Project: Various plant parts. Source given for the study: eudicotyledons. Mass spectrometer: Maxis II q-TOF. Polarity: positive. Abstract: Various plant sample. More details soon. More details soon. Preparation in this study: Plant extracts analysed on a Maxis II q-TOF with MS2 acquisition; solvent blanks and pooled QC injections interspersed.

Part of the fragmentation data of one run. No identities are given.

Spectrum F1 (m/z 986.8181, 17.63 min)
261.224 105
493.461 999
494.463 328
770.702 99
788.709 532
789.715 293
806.722 652
807.727 347
824.729 204
968.772 148

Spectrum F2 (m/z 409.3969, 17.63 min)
95.085 487
109.101 720
137.133 661
149.133 565
163.148 452
177.164 389
191.179 853
203.179 407
205.196 871
219.211 999

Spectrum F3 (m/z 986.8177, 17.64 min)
493.462 999
494.466 324
788.711 562
789.714 282
806.723 644
807.725 367
824.735 165
825.734 101
968.780 161
969.780 103

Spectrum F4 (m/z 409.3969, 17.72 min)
95.085 560
109.101 688
123.117 400
137.132 627
149.132 546
163.148 458
191.180 950
203.181 509
205.196 890
219.211 999

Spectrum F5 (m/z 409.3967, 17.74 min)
95.085 472
109.101 666
137.132 496
149.132 461
163.148 417
177.164 343
191.180 923
203.180 453
205.196 868
219.211 999

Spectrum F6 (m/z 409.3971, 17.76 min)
95.085 509
109.101 629
123.116 412
137.132 551
149.132 552
163.148 452
191.180 978
203.180 506
205.196 920
219.211 999

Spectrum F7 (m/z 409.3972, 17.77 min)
95.085 540
109.101 726
123.116 373
137.133 612
149.133 560
163.148 517
191.180 999
203.180 492
205.196 903
219.211 952

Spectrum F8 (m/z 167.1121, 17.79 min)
79.051 222
93.070 455
95.084 203
107.049 604
108.051 197
111.045 257
121.101 999
125.062 302
149.098 602
167.111 519

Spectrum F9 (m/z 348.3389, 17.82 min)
88.073 178
95.085 154
230.140 334
239.238 999
249.172 194
290.165 265
313.273 635
326.838 225
331.289 283
346.355 166

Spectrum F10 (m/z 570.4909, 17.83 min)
109.064 111
153.055 34
181.050 855
182.054 97
199.061 999
200.065 118
311.186 224
312.188 44
423.311 42

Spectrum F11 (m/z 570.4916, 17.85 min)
109.065 80
137.060 33
153.055 34
181.050 837
182.053 93
199.061 999
200.063 118
311.186 227
312.188 38
423.311 48

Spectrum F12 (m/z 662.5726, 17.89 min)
88.075 999
89.079 66
204.141 65
276.124 324
294.135 243
406.265 58
409.381 63
643.584 231
644.587 119
645.596 53

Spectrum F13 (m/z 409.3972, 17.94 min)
95.085 483
109.101 672
123.116 368
137.132 467
149.132 525
163.148 450
191.180 906
203.180 429
205.196 861
219.211 999

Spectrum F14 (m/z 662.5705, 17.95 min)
88.075 999
133.065 78
171.015 75
203.143 65
276.123 214
294.135 173
406.255 75
643.585 163
644.588 98
645.584 58

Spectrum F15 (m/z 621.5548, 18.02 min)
135.114 301
149.132 416
163.144 302
191.180 469
195.141 252
203.179 317
217.199 298
299.272 252
409.383 515
423.399 999

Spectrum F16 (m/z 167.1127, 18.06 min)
79.055 285
81.070 154
93.069 660
97.065 161
107.049 999
111.043 276
121.100 552
125.059 129
131.085 418
149.098 619

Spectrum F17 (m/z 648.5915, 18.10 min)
88.075 126
153.090 125
163.148 178
203.181 128
205.160 292
223.170 999
224.172 153
229.194 212
409.383 925
410.386 267

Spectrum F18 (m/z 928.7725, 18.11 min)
451.413 430
452.418 113
652.586 66
730.663 79
748.680 662
749.682 333
750.678 65
766.689 999
767.695 470
768.693 78

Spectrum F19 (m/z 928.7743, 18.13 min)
280.265 108
451.413 458
452.421 121
652.587 64
730.668 81
748.678 766
749.681 362
766.691 999
767.692 425
768.699 91

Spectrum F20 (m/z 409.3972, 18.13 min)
95.085 363
109.101 503
123.116 299
137.132 245
149.132 446
163.148 439
191.179 729
203.179 272
205.196 548
219.211 999

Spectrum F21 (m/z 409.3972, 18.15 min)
95.085 340
109.100 482
123.117 271
137.133 235
149.132 425
163.148 369
191.180 749
203.180 226
205.196 496
219.211 999

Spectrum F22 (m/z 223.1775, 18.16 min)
93.069 332
121.101 207
135.079 164
149.099 314
162.135 130
163.112 153
163.148 999
187.150 180
189.130 266
205.160 613

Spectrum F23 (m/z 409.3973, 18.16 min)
95.085 375
109.101 493
123.117 268
149.133 439
163.148 343
177.165 227
191.180 739
203.180 244
205.196 480
219.212 999

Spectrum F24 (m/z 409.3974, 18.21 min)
95.085 335
109.101 522
123.117 273
137.132 202
149.132 468
163.148 400
191.180 739
203.179 223
205.195 470
219.211 999

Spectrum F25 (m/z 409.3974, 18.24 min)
95.085 389
109.101 583
123.117 313
137.133 252
149.132 493
163.148 437
191.180 848
203.180 273
205.196 466
219.211 999

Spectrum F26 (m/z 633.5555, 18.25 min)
163.150 122
177.163 171
191.179 177
205.195 146
217.192 113
223.170 264
231.215 105
409.383 999
410.384 202
601.489 191

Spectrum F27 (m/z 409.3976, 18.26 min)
95.085 427
109.101 527
123.116 398
149.133 562
163.148 558
191.180 999
203.180 271
205.195 520
217.195 280
219.211 996

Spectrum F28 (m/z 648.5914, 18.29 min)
153.091 128
163.148 184
167.107 117
205.159 270
205.196 130
223.170 999
224.173 159
229.195 231
409.383 908
410.387 311

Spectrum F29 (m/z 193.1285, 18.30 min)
91.054 105
105.068 285
107.050 164
107.085 136
109.101 117
119.085 118
133.065 999
147.118 909
151.076 132
175.112 979

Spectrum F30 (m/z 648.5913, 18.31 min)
163.148 243
187.148 132
203.180 115
205.159 267
205.195 132
223.170 999
224.173 165
229.195 214
409.383 974
410.386 331
